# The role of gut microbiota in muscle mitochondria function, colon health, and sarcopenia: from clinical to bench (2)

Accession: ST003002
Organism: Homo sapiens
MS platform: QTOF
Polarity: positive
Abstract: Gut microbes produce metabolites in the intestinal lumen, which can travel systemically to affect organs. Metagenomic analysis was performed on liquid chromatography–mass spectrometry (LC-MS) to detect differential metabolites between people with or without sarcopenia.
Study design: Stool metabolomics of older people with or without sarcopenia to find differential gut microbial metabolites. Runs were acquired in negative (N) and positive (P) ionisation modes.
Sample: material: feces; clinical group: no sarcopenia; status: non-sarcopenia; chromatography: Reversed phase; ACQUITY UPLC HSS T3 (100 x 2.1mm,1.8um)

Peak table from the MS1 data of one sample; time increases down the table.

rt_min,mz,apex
5.51,832.738,7.6e2
5.51,665.022,6.4e2
5.51,832.489,6.1e2
5.51,667.594,6.0e2
5.51,664.420,5.5e2
5.51,676.600,4.8e2
5.51,668.803,4.6e2
5.51,667.795,4.4e2
5.51,669.998,3.8e2
5.51,676.802,3.6e2
5.51,670.790,3.5e2
5.51,669.600,3.5e2
5.52,674.618,1.6e3
5.52,839.752,1.5e3
5.52,837.021,1.5e3
5.52,673.426,1.3e3
5.52,839.504,1.2e3
5.52,675.609,1.2e3
5.52,673.626,1.2e3
5.52,675.410,1.1e3
5.52,674.819,1.1e3
5.52,674.218,1.1e3
5.52,675.211,1.0e3
5.52,675.808,9.3e2
5.52,843.745,7.7e2
5.52,673.827,7.0e2
5.52,673.225,6.1e2
5.52,678.602,5.8e2
5.52,678.804,5.5e2
5.52,842.252,5.0e2
5.52,676.010,4.9e2
5.52,676.203,4.6e2
5.52,676.401,4.6e2
5.52,840.991,4.5e2
5.52,851.997,4.5e2
5.52,274.145,4.4e2
5.52,684.815,4.3e2
5.52,679.596,3.7e2
5.52,841.240,3.6e2
5.52,845.234,3.5e2
